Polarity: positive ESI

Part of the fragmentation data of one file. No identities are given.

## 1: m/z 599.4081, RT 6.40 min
peaks <- data.frame(mz = c(93.0701, 105.0716, 121.1007, 123.0866, 128.0634, 130.0760, 133.1001, 135.1156, 143.0857, 147.0825, 151.0723, 157.1007, 161.0957, 171.1122, 173.9650, 187.0103, 187.1147, 189.0332, 207.9864, 214.0081, 221.1351, 244.1340, 360.7213, 439.8766, 507.3405),
  intensity = c(56, 100, 51, 46, 48, 71, 63, 42, 43, 45, 44, 48, 86, 71, 42, 53, 41, 51, 46, 53, 56, 74, 41, 69, 56))

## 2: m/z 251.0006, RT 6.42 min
peaks <- data.frame(mz = c(174.9924, 251.0006),
  intensity = c(85, 100))

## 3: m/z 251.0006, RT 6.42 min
peaks <- data.frame(mz = c(69.0698, 77.0429, 91.0537, 93.0726, 98.9859, 115.0593, 115.9669, 116.0474, 120.0804, 122.9746, 127.0765, 132.9061, 136.8955, 139.8654, 140.9195, 149.9026, 150.9169, 151.8982, 157.1082, 165.1681, 167.9173, 168.9079, 170.0510, 171.0636, 171.8603, 178.0751, 181.8878, 183.0601, 199.0512, 201.0549, 212.8834, 217.1975),
  intensity = c(34, 30, 25, 11, 100, 35, 17, 12, 12, 12, 17, 30, 15, 14, 23, 23, 15, 26, 21, 11, 15, 12, 25, 29, 87, 13, 21, 28, 59, 10, 18, 11))

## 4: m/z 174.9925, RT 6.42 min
peaks <- data.frame(mz = c(93.0636, 93.9741, 96.9650, 119.0477, 119.0878, 158.0965),
  intensity = c(91, 71, 69, 100, 71, 70))

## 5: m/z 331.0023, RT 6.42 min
peaks <- data.frame(mz = c(89.9403, 96.9613, 98.9620, 98.9844, 100.0763, 100.9571, 112.9567, 113.9643, 115.9648, 117.9353, 117.9599, 118.0867, 124.9621, 128.9513, 130.9670, 137.9883, 139.9883, 141.9593, 141.9843, 143.9599, 158.9620, 160.9492, 165.9889, 171.1495, 174.9927, 182.9625, 186.9563, 194.1174, 213.1461, 224.1281, 243.8847, 251.0010, 252.9976, 279.0934, 327.0082, 329.0049),
  intensity = c(17, 89, 36, 29, 29, 16, 44, 49, 60, 24, 22, 42, 17, 36, 100, 26, 48, 15, 21, 22, 83, 18, 13, 19, 31, 15, 17, 24, 18, 35, 23, 37, 25, 50, 39, 34))

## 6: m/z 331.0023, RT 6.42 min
peaks <- data.frame(mz = c(77.0154, 80.9752, 98.9610, 98.9846, 100.9874, 124.9058, 124.9960, 132.9016, 135.0460, 164.8743, 167.8596, 175.9943, 176.9882, 188.9916, 199.8302, 215.9223, 231.9075, 232.8325, 250.8350),
  intensity = c(2, 4, 3, 100, 4, 2, 2, 1, 2, 2, 2, 1, 3, 3, 1, 1, 3, 2, 2))

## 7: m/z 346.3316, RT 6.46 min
peaks <- data.frame(mz = c(89.9406, 96.9618, 98.9621, 100.0766, 100.9576, 103.9564, 112.9571, 113.9643, 115.9647, 117.9355, 117.9605, 118.0870, 124.9625, 128.9519, 130.9674, 137.9882, 139.9884, 141.9597, 141.9846, 143.9600, 144.9831, 158.9622, 165.9902, 171.1497, 186.9574, 194.1184, 213.1476, 224.1281, 241.8861, 243.8848, 245.8811, 279.0939, 325.2384, 327.0088, 329.0048, 346.3312),
  intensity = c(18, 89, 49, 30, 23, 15, 51, 66, 72, 25, 30, 39, 17, 30, 100, 28, 62, 22, 25, 28, 18, 82, 15, 20, 20, 27, 17, 44, 21, 34, 16, 60, 26, 15, 16, 28))

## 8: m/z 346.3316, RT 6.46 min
peaks <- data.frame(mz = c(74.0621, 86.9744, 88.0763, 220.1263, 263.8692, 298.3153, 299.3141, 305.0830, 346.3315),
  intensity = c(58, 22, 98, 26, 22, 100, 43, 22, 67))

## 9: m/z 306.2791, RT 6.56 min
peaks <- data.frame(mz = c(78.9996, 88.0052, 89.9401, 96.9617, 98.9621, 100.0763, 100.9577, 112.9568, 113.9641, 115.9650, 117.9351, 117.9606, 118.0865, 124.9634, 128.9516, 130.9671, 137.9880, 139.9886, 140.9953, 141.9840, 143.9596, 145.9300, 158.9622, 160.9496, 165.9899, 171.1496, 186.9569, 194.1177, 213.1461, 215.8896, 224.1283, 243.8847, 245.8802, 249.1855, 279.0933, 306.2786),
  intensity = c(15, 13, 18, 97, 46, 21, 20, 46, 36, 76, 30, 26, 35, 16, 31, 100, 26, 63, 13, 27, 26, 14, 87, 14, 14, 19, 20, 20, 15, 15, 36, 37, 19, 70, 54, 18))

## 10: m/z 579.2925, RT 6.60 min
peaks <- data.frame(mz = c(69.0698, 81.0350, 81.0707, 93.0713, 95.0854, 96.0920, 98.9821, 100.9944, 119.0862, 155.0096, 161.1394, 175.1489, 223.1106, 239.9650, 271.0630, 289.2111, 304.9539, 333.2234, 337.2686, 445.2774),
  intensity = c(41, 88, 49, 47, 74, 100, 90, 45, 97, 60, 92, 52, 57, 55, 86, 59, 81, 41, 45, 52))

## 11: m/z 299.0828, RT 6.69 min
peaks <- data.frame(mz = c(78.9994, 88.0047, 89.9401, 96.9616, 98.9620, 100.0767, 100.9573, 112.9571, 113.9643, 115.9646, 117.9354, 117.9600, 118.0868, 124.9628, 128.9514, 130.9671, 137.9883, 139.9884, 141.9598, 141.9842, 143.9596, 145.9305, 158.9625, 165.9910, 171.1497, 186.9560, 194.1175, 213.1467, 215.8904, 224.1286, 243.8849, 245.8804, 256.0844, 271.0870, 279.0939, 299.0833),
  intensity = c(15, 15, 17, 100, 48, 24, 22, 41, 36, 75, 26, 30, 37, 16, 34, 92, 27, 65, 14, 28, 25, 16, 93, 15, 18, 21, 23, 15, 16, 34, 36, 15, 16, 44, 36, 23))

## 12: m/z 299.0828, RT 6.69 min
peaks <- data.frame(mz = c(73.9350, 74.9368, 76.9323, 78.9321, 89.9438, 95.0886, 98.9565, 100.9577, 114.9860, 115.9634, 117.9591, 119.9580, 124.9653, 135.9754, 139.8658, 147.8797, 153.1258, 155.0404, 155.8648, 160.9752, 160.9897, 167.8705, 169.8663, 170.8712, 171.8570, 174.8625, 176.8637, 179.0829, 189.8632, 207.0264, 214.8569, 215.8983, 216.8944, 217.8826, 258.0768, 281.0537),
  intensity = c(10, 42, 11, 11, 16, 10, 10, 28, 13, 100, 30, 12, 10, 9, 10, 15, 9, 11, 14, 10, 9, 26, 9, 21, 46, 39, 21, 14, 53, 10, 10, 69, 14, 31, 19, 12))

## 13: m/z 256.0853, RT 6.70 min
peaks <- data.frame(mz = c(78.9994, 88.0051, 96.9619, 97.9686, 98.9623, 99.9697, 100.0766, 100.9576, 103.9567, 112.9576, 113.9646, 115.9648, 117.9359, 117.9610, 118.0871, 124.9633, 128.9518, 130.9672, 137.9884, 139.9883, 141.9591, 141.9841, 143.9597, 144.9833, 145.9554, 158.9626, 165.9895, 171.1497, 186.9566, 194.1183, 213.1470, 224.1294, 241.8854, 243.8851, 245.8809, 256.0851),
  intensity = c(21, 19, 93, 17, 60, 19, 35, 25, 21, 51, 92, 100, 29, 41, 52, 23, 32, 94, 30, 82, 31, 35, 39, 27, 18, 97, 19, 27, 24, 33, 25, 51, 22, 44, 19, 24))

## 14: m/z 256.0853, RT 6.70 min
peaks <- data.frame(mz = c(69.0699, 71.9298, 72.0774, 74.9383, 76.9321, 83.0904, 89.9403, 95.0848, 97.0655, 99.9704, 113.9629, 115.9624, 117.9610, 139.8674, 171.8579, 183.0723, 189.8667, 217.8897),
  intensity = c(30, 15, 13, 33, 20, 24, 27, 31, 19, 26, 18, 69, 37, 49, 100, 31, 59, 23))

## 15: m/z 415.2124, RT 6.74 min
peaks <- data.frame(mz = c(415.2124),
  intensity = c(100))

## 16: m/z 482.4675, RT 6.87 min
peaks <- data.frame(mz = c(88.0047, 96.9619, 98.9621, 100.0767, 100.9578, 103.9567, 112.9571, 113.9642, 115.9650, 117.9362, 117.9606, 118.0872, 124.9629, 128.9520, 130.9672, 137.9886, 139.9887, 140.9953, 141.9594, 141.9845, 143.9600, 144.9823, 158.9621, 165.9903, 171.1496, 186.9568, 194.1181, 213.1470, 215.8900, 224.1282, 243.8843, 279.0932, 300.2915, 354.2860, 359.2403, 482.4681),
  intensity = c(13, 63, 38, 26, 17, 15, 29, 42, 67, 18, 25, 36, 14, 22, 59, 16, 56, 13, 16, 23, 27, 17, 55, 14, 18, 14, 23, 17, 13, 33, 31, 47, 14, 32, 15, 100))

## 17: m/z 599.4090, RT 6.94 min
peaks <- data.frame(mz = c(599.4090),
  intensity = c(100))

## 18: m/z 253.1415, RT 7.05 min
peaks <- data.frame(mz = c(78.9995, 88.0049, 96.9615, 98.9622, 100.0762, 100.9571, 103.9561, 112.9575, 113.9640, 115.9651, 117.9355, 117.9603, 118.0867, 124.9625, 128.9520, 130.9672, 137.9882, 138.9792, 139.9887, 140.9955, 141.9837, 143.9600, 144.9832, 158.9622, 160.9498, 165.9897, 171.1500, 182.9622, 186.9577, 194.1180, 213.1468, 215.8905, 224.1290, 243.8849, 245.8813, 253.1412),
  intensity = c(20, 21, 85, 67, 43, 28, 17, 43, 48, 100, 23, 38, 48, 25, 31, 94, 24, 19, 91, 18, 38, 42, 24, 71, 29, 26, 30, 24, 19, 34, 28, 20, 42, 49, 20, 78))

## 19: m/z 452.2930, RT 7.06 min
peaks <- data.frame(mz = c(69.9936, 96.9621, 98.9626, 100.0767, 100.9581, 103.9565, 112.9581, 113.9644, 115.9651, 117.9604, 118.0871, 124.9635, 128.9527, 130.9675, 139.9883, 141.9597, 141.9845, 143.9601, 144.9825, 158.9622, 165.9894, 171.1501, 194.1183, 213.1473, 224.1292, 241.8856, 243.8854, 253.1413, 279.0939, 280.0978, 337.2744, 354.2850, 359.2416, 409.2725, 426.2755, 452.2927),
  intensity = c(13, 33, 37, 24, 16, 18, 17, 44, 55, 21, 30, 13, 13, 31, 50, 16, 21, 23, 21, 27, 12, 16, 19, 15, 30, 14, 25, 20, 100, 19, 24, 29, 13, 14, 13, 25))

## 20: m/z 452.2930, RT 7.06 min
peaks <- data.frame(mz = c(91.0494, 93.0726, 95.0826, 95.0895, 99.9689, 105.0694, 121.1065, 122.1099, 129.9643, 142.0774, 147.1173, 151.1104, 159.1177, 160.0862, 169.1234, 173.0230, 181.0997, 183.1205, 187.9514, 190.0286, 191.1554, 192.9695, 194.1087, 211.8119, 213.0389, 219.0827, 221.1455, 232.1270, 243.1143, 256.1614, 274.0742, 303.2253, 330.3123, 351.0224),
  intensity = c(37, 45, 38, 41, 33, 51, 45, 35, 34, 33, 51, 34, 66, 48, 52, 39, 34, 100, 50, 43, 68, 42, 46, 40, 43, 53, 33, 47, 41, 33, 40, 67, 44, 37))

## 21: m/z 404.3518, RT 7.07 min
peaks <- data.frame(mz = c(404.3518),
  intensity = c(100))

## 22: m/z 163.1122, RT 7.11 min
peaks <- data.frame(mz = c(163.1122),
  intensity = c(100))

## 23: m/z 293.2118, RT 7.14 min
peaks <- data.frame(mz = c(275.2011, 293.2118),
  intensity = c(56, 100))

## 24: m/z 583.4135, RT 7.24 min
peaks <- data.frame(mz = c(78.9992, 96.9616, 98.9617, 100.0764, 100.9576, 112.9574, 113.9643, 115.9648, 117.9348, 117.9604, 118.0870, 124.9638, 128.9518, 130.9670, 139.9886, 141.9842, 143.9599, 158.9620, 165.9904, 171.1494, 194.1185, 213.1472, 215.8897, 224.1282, 243.8846, 245.8798, 261.2219, 279.0938, 326.3774, 335.2574, 353.2685, 354.2805, 359.2403, 382.2487, 478.2928, 583.4135),
  intensity = c(21, 65, 69, 33, 26, 32, 28, 100, 21, 39, 43, 25, 23, 70, 90, 36, 42, 60, 21, 23, 27, 21, 22, 37, 52, 22, 23, 77, 43, 26, 81, 57, 25, 22, 29, 35))

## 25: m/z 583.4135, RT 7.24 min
peaks <- data.frame(mz = c(91.0548, 95.0894, 97.0715, 105.0694, 119.0862, 131.0852, 133.0648, 137.0051, 142.0754, 143.0894, 145.1065, 149.0989, 157.1000, 159.1163, 161.1354, 165.0865, 169.1022, 179.0404, 185.1316, 190.9948, 196.1202, 201.1376, 210.9330, 211.9359, 221.1339, 221.1504, 226.0757, 251.1848, 270.1511, 295.2081, 325.1791, 349.2566, 372.2246, 491.3448, 492.3590, 553.3072),
  intensity = c(34, 28, 46, 48, 52, 76, 32, 52, 32, 38, 59, 45, 85, 34, 35, 38, 39, 29, 58, 28, 36, 33, 47, 52, 53, 30, 32, 51, 42, 28, 35, 65, 32, 100, 50, 29))

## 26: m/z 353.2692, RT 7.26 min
peaks <- data.frame(mz = c(353.2692),
  intensity = c(100))

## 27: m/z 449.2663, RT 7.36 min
peaks <- data.frame(mz = c(69.9941, 78.9994, 88.0051, 96.9617, 98.9620, 100.0763, 100.9570, 103.9564, 112.9571, 113.9644, 115.9650, 117.9606, 118.0872, 124.9641, 130.9672, 139.9887, 141.9835, 143.9601, 144.9830, 158.9618, 165.9899, 171.1498, 194.1182, 200.2012, 201.2044, 213.1485, 215.8903, 224.1283, 243.8846, 245.8807, 279.0936, 280.0966, 313.2721, 354.2855, 359.2414, 449.2666),
  intensity = c(9, 9, 9, 19, 30, 17, 13, 10, 9, 17, 41, 19, 22, 11, 17, 35, 15, 19, 15, 17, 9, 13, 13, 100, 15, 14, 9, 20, 17, 8, 52, 12, 9, 21, 10, 9))

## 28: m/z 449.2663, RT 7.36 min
peaks <- data.frame(mz = c(71.0493, 71.0762, 81.0731, 86.0987, 91.0591, 93.0716, 95.0517, 97.0628, 97.0994, 98.9849, 105.0719, 110.9743, 112.9913, 122.9748, 124.9748, 127.9983, 131.0794, 135.1032, 148.0547, 150.9828, 151.1444, 169.1018, 173.0944, 179.0867, 191.0709, 199.1439, 210.1145, 211.0673, 231.0174, 313.2717, 352.8243),
  intensity = c(50, 49, 49, 59, 85, 39, 100, 65, 80, 55, 54, 60, 72, 53, 93, 63, 44, 43, 53, 39, 41, 39, 65, 39, 41, 40, 40, 70, 42, 94, 52))

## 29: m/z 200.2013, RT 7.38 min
peaks <- data.frame(mz = c(55.9344, 72.9368, 73.9332, 74.0959, 74.9385, 78.0429, 89.9390, 96.9604, 100.0764, 113.9641, 114.9578, 116.9291, 117.9354, 118.0610, 130.1202, 142.0759, 158.9623, 184.0830, 200.2009),
  intensity = c(16, 58, 11, 20, 9, 12, 33, 100, 23, 25, 11, 11, 61, 18, 15, 8, 33, 12, 21))

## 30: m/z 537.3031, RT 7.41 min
peaks <- data.frame(mz = c(353.2690, 537.3030),
  intensity = c(100, 34))

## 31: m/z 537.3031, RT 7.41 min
peaks <- data.frame(mz = c(86.0963, 89.0598, 146.1107, 164.0471, 228.9124, 236.9498, 262.2511, 339.8150, 430.7927, 537.3014),
  intensity = c(6, 6, 6, 6, 7, 5, 5, 10, 5, 100))

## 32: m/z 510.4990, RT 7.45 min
peaks <- data.frame(mz = c(510.4990),
  intensity = c(100))

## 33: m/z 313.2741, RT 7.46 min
peaks <- data.frame(mz = c(79.0002, 88.0052, 96.9620, 98.9622, 100.0763, 100.9578, 103.9565, 113.9649, 115.9651, 117.9604, 118.0876, 124.9634, 130.9680, 139.9887, 140.9948, 141.9600, 141.9845, 143.9597, 144.9832, 146.9819, 158.9626, 165.9901, 171.1503, 181.1230, 182.9632, 194.1184, 200.2016, 213.1467, 224.1292, 239.2372, 241.8851, 243.8856, 261.2229, 279.0943, 280.0974, 313.2744),
  intensity = c(9, 7, 10, 25, 15, 10, 15, 24, 31, 13, 18, 8, 9, 30, 7, 11, 14, 13, 17, 8, 8, 9, 10, 7, 7, 12, 14, 8, 19, 10, 7, 9, 8, 48, 9, 100))

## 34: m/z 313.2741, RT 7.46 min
peaks <- data.frame(mz = c(71.0907, 79.0536, 81.0699, 86.1044, 96.0870, 100.9560, 122.9782, 136.9899, 156.8891, 163.9753, 164.0324, 174.0933, 179.0536, 187.0954, 215.1022, 272.0977, 274.1376, 313.2761),
  intensity = c(74, 42, 33, 47, 55, 61, 38, 27, 37, 61, 57, 32, 44, 48, 49, 28, 63, 100))

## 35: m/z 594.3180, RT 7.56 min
peaks <- data.frame(mz = c(69.9941, 78.9997, 88.0047, 96.9618, 98.9620, 100.0764, 100.9575, 103.9562, 113.9642, 115.9649, 117.9604, 118.0871, 124.9640, 130.9668, 139.9886, 140.9951, 141.9843, 143.9598, 144.9827, 145.9548, 158.9619, 165.9893, 171.1488, 194.1180, 200.2011, 213.1462, 215.8899, 224.1290, 243.8848, 279.0938, 354.2845, 359.2401, 382.3153, 454.2917, 478.3283, 594.3180),
  intensity = c(20, 21, 19, 35, 65, 32, 28, 25, 37, 87, 36, 39, 19, 33, 86, 19, 38, 38, 37, 18, 30, 22, 24, 24, 19, 22, 18, 37, 44, 73, 47, 26, 18, 45, 24, 100))

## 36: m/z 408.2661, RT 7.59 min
peaks <- data.frame(mz = c(391.2632, 408.2661),
  intensity = c(87, 100))

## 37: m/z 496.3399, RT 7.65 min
peaks <- data.frame(mz = c(496.3399),
  intensity = c(100))

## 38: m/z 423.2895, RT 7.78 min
peaks <- data.frame(mz = c(69.9940, 78.9991, 88.0048, 96.9618, 98.9620, 99.9695, 100.0761, 100.9574, 103.9561, 113.9642, 115.9646, 117.9600, 118.0868, 124.9638, 130.9667, 138.9800, 139.9887, 140.9945, 141.9840, 143.9598, 144.9829, 158.9622, 165.9903, 171.1497, 181.1226, 182.9618, 194.1177, 213.1464, 215.8890, 224.1281, 243.8842, 245.8810, 279.0939, 327.0781, 354.2852, 359.2399),
  intensity = c(22, 23, 23, 36, 72, 19, 33, 33, 22, 19, 99, 40, 34, 28, 30, 18, 100, 18, 40, 45, 28, 30, 26, 25, 19, 20, 23, 24, 29, 30, 60, 26, 78, 27, 38, 22))

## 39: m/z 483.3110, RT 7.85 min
peaks <- data.frame(mz = c(69.9937, 78.9998, 88.0050, 96.9616, 98.9619, 99.9699, 100.0762, 100.9577, 103.9562, 115.9648, 117.9605, 118.0874, 124.9640, 130.9675, 138.9803, 139.9886, 140.9951, 141.9849, 143.9601, 144.9833, 145.9554, 158.9621, 165.9901, 171.1499, 181.1233, 182.9626, 194.1171, 213.1470, 215.8903, 224.1288, 243.8852, 245.8805, 279.0939, 280.0974, 354.2855, 359.2404),
  intensity = c(22, 21, 19, 29, 71, 17, 25, 27, 20, 100, 40, 33, 27, 26, 21, 98, 20, 38, 42, 25, 19, 24, 25, 22, 24, 21, 19, 26, 25, 28, 52, 25, 71, 17, 34, 19))

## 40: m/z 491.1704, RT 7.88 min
peaks <- data.frame(mz = c(98.9720, 105.0683, 148.9872, 152.8967, 154.9047, 155.0203, 155.9115, 165.9737, 168.9194, 168.9786, 170.9421, 180.0378, 181.0401, 184.9361, 185.0088, 191.0414, 192.9208, 194.0269, 200.9246, 209.9416, 210.9334, 219.0672, 221.0723, 222.0580, 226.0600, 228.9424, 233.0656, 243.0520, 245.8506, 247.1003, 255.0690, 356.9330, 363.0343, 375.1881, 391.0671, 473.2016),
  intensity = c(36, 40, 33, 36, 75, 34, 100, 37, 69, 44, 62, 34, 45, 30, 35, 39, 37, 31, 34, 33, 45, 50, 41, 54, 40, 38, 39, 52, 32, 37, 87, 32, 44, 81, 34, 34))
